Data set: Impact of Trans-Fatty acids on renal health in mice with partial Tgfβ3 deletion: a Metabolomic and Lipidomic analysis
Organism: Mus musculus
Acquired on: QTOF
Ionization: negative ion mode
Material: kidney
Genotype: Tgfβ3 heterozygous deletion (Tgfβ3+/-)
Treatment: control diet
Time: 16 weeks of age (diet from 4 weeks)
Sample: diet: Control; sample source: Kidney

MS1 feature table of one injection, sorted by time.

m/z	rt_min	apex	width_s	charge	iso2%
426.892	34.18	1.4e3	141	-	-
356.989	34.18	1.2e3	82	-	-
221.968	34.19	2.0e3	21	-	-
494.969	34.19	1.1e3	37	-	-
148.965	34.19	1.0e3	23	-	-
156.998	34.24	1.1e3	19	-	-
357.984	34.26	1.0e3	195	-	-
544.967	34.33	1.8e3	34	-	-
384.954	34.36	1.2e3	26	-	-
235.926	34.38	3.1e3	11	-	-
209.007	34.38	1.0e3	11	-	-
292.986	34.41	1.7e3	54	-	-
241.072	34.43	1.2e3	20	-	-
188.933	34.43	9.7e2	27	-	-
531.971	34.45	1.0e3	30	-	-
248.081	34.48	3.9e3	64	2	-
594.963	34.48	3.0e3	34	-	-
184.004	34.48	1.5e3	58	-	-
350.861	34.51	1.1e3	55	-	-
255.944	34.51	1.0e3	44	-	-
336.865	34.55	1.5e3	14	-	-
410.958	34.56	1.0e3	62	-	-
221.967	34.58	1.6e3	4	-	-
237.978	34.63	1.2e3	99	-	-
432.004	34.65	1.2e3	78	-	-
235.926	34.66	3.1e3	14	-	-
888.936	34.68	9.7e2	74	-	-
128.975	34.70	2.3e3	225	-	-
152.994	34.70	1.8e3	6	-	-
431.005	34.70	1.7e3	101	-	-
644.960	34.71	3.2e3	42	1	-
336.862	34.73	1.6e3	38	-	-
207.923	34.73	1.1e3	42	-	-
323.904	34.83	1.3e3	49	-	-
218.885	34.88	1.7e3	14	-	-
207.976	34.88	1.2e3	17	-	-
235.926	34.90	2.7e3	61	-	-
384.955	34.90	1.1e3	23	-	-
154.991	34.91	3.4e3	16	-	-
207.991	34.95	1.1e3	13	-	-
200.998	34.96	2.6e3	121	-	-
221.970	35.00	1.5e3	41	-	-
236.968	35.01	1.0e3	28	-	-
227.914	35.06	1.0e3	48	-	-
630.961	35.13	3.8e3	56	1	-
218.884	35.13	1.4e3	29	-	-
504.026	35.13	9.7e2	141	-	-
694.956	35.15	3.6e3	53	-	-
310.986	35.18	1.1e3	15	-	-
297.903	35.26	1.8e3	58	-	-
444.018	35.28	1.2e3	63	-	-
207.976	35.30	1.1e3	9	-	-
264.906	35.36	1.1e3	30	-	-
145.947	35.40	2.1e3	8	-	-
384.953	35.40	1.1e3	23	-	-
371.955	35.40	9.8e2	38	-	-
248.964	35.41	1.1e3	62	-	-
188.933	35.43	1.1e3	100	-	-
207.982	35.46	1.2e3	12	-	-
744.953	35.50	3.5e3	82	1	-
120.939	35.51	1.1e3	72	-	-
292.986	35.53	1.1e3	9	-	-
304.032	35.55	9.9e2	177	-	-
292.981	35.56	1.0e3	37	-	-
218.884	35.65	1.2e3	10	-	-
207.976	35.65	1.1e3	40	-	-
336.990	35.70	1.0e3	42	-	-
154.991	35.73	2.8e3	8	-	-
102.934	35.76	1.1e3	17	-	-
255.944	35.81	1.2e3	82	-	-
680.957	35.83	2.5e3	99	-	-
310.986	35.83	1.1e3	15	-	-
120.939	35.83	9.9e2	94	-	-
207.991	35.83	9.8e2	47	-	-
152.994	35.86	1.5e3	29	-	-
221.969	35.88	1.4e3	19	-	-
236.969	35.90	1.1e3	14	-	-
221.970	36.08	1.3e3	9	-	-
240.061	36.08	1.1e3	116	-	-
248.962	36.10	1.1e3	23	-	-
268.949	36.10	1.0e3	36	-	-
794.949	36.11	3.1e3	188	-	-
236.951	36.13	1.6e3	116	-	-
218.885	36.16	1.3e3	27	-	-
221.968	36.25	1.3e3	10	-	-
297.901	36.31	1.1e3	7	-	-
221.975	36.38	1.3e3	15	-	-
297.905	36.45	1.2e3	9	-	-
176.950	36.46	1.3e3	96	-	-
345.957	36.46	9.8e2	142	-	-
235.925	36.48	1.9e3	9	-	-
102.934	36.48	1.1e3	20	-	-
299.021	36.50	1.0e3	119	-	-
221.971	36.58	1.2e3	19	-	-
182.915	36.60	1.1e3	29	-	-
297.903	36.63	1.1e3	116	-	-
152.995	36.80	1.8e3	11	-	-
102.933	36.81	1.1e3	14	-	-
235.926	36.90	2.3e3	41	-	-
221.975	37.08	1.1e3	17	-	-
